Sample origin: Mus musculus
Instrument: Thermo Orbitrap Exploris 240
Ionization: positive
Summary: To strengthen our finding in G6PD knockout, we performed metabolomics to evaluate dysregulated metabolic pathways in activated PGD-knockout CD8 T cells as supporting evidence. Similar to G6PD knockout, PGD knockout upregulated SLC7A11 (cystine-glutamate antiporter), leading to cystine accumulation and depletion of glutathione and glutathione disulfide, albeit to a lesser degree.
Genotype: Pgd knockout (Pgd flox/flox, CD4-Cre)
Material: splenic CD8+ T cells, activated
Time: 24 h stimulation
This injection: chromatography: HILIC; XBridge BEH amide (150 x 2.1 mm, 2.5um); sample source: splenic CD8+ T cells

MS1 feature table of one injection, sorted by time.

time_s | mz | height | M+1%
613 | 219.026 | 9.8e4 | -
613 | 206.991 | 6.7e4 | 7
613 | 123.044 | 5.9e4 | -
613 | 299.028 | 5.5e4 | -
614 | 297.202 | 5.9e5 | -
614 | 226.045 | 9.6e4 | 6
614 | 267.968 | 7.2e4 | -
614 | 279.038 | 4.9e4 | -
614 | 321.010 | 3.8e4 | -
616 | 204.995 | 1.6e5 | -
616 | 341.228 | 1.5e5 | -
616 | 184.045 | 1.2e5 | -
616 | 130.097 | 8.3e4 | -
616 | 269.966 | 6.6e4 | -
616 | 158.996 | 5.8e4 | -
616 | 263.061 | 3.5e4 | -
617 | 140.002 | 5.5e5 | -
617 | 124.024 | 1.2e5 | 8
617 | 157.017 | 7.1e4 | -
617 | 198.043 | 3.7e4 | -
619 | 169.986 | 3.2e5 | -
619 | 350.049 | 1.1e5 | -
619 | 206.056 | 6.0e4 | -
620 | 144.982 | 4.3e5 | -
622 | 357.087 | 5.2e4 | 15
623 | 393.159 | 1.9e5 | 18
623 | 444.125 | 9.7e4 | 19
623 | 475.063 | 8.0e4 | -
623 | 328.067 | 5.0e4 | -
623 | 185.959 | 4.8e4 | -
623 | 367.094 | 3.4e4 | -
623 | 383.116 | 3.4e4 | -
623 | 687.215 | 3.4e4 | 44
625 | 201.984 | 2.3e5 | -
625 | 323.077 | 6.8e4 | -
625 | 164.007 | 6.1e4 | -
625 | 463.978 | 3.3e4 | -
626 | 146.980 | 4.8e5 | -
626 | 169.986 | 3.6e5 | -
626 | 316.982 | 7.4e4 | -
626 | 441.997 | 6.6e4 | -
626 | 186.008 | 4.9e4 | -
628 | 420.015 | 1.5e5 | -
628 | 201.073 | 9.1e4 | -
628 | 295.000 | 7.6e4 | -
628 | 567.011 | 3.4e4 | -
628 | 211.069 | 3.3e4 | -
629 | 141.066 | 5.2e5 | 4
629 | 138.055 | 9.9e4 | -
630 | 180.999 | 6.4e5 | 4
630 | 158.045 | 5.5e5 | -
630 | 213.027 | 3.3e5 | -
630 | 130.050 | 2.5e5 | -
630 | 375.065 | 1.2e5 | 13
630 | 294.154 | 9.2e4 | -
630 | 233.124 | 9.2e4 | -
630 | 381.223 | 6.1e4 | -
630 | 123.055 | 5.2e4 | -
630 | 155.042 | 4.8e4 | -
630 | 595.051 | 4.5e4 | -
630 | 391.039 | 3.3e4 | -
631 | 234.170 | 6.6e5 | 9
631 | 398.033 | 3.6e5 | 5
631 | 182.048 | 2.8e5 | -
631 | 156.077 | 2.5e5 | -
631 | 269.124 | 2.2e5 | -
631 | 292.150 | 2.1e5 | -
631 | 391.284 | 1.9e5 | 25
631 | 370.110 | 1.7e5 | 11
631 | 411.136 | 1.3e5 | -
631 | 349.007 | 1.2e5 | -
631 | 133.061 | 1.1e5 | -
631 | 242.113 | 1.1e5 | -
631 | 478.098 | 1.0e5 | -
631 | 157.061 | 9.4e4 | -
631 | 147.076 | 8.2e4 | -
631 | 260.139 | 6.3e4 | -
631 | 227.658 | 5.4e4 | -
631 | 356.145 | 5.1e4 | -
631 | 212.128 | 4.6e4 | -
631 | 151.983 | 4.5e4 | -
631 | 368.962 | 4.3e4 | -
631 | 120.011 | 4.3e4 | -
631 | 152.019 | 3.9e4 | -
631 | 351.212 | 3.8e4 | -
631 | 372.089 | 3.7e4 | -
631 | 312.111 | 3.7e4 | -
631 | 206.150 | 3.2e4 | -
632 | 165.054 | 6.9e5 | 8
632 | 773.077 | 5.0e5 | 19
632 | 376.051 | 4.4e5 | -
632 | 255.109 | 4.2e5 | 9
632 | 501.066 | 2.8e5 | -
632 | 127.050 | 1.6e5 | -
632 | 323.040 | 1.5e5 | -
632 | 626.080 | 1.4e5 | -
632 | 143.048 | 1.3e5 | -
632 | 585.555 | 1.3e5 | 47
632 | 202.082 | 1.2e5 | -
632 | 573.069 | 1.2e5 | -
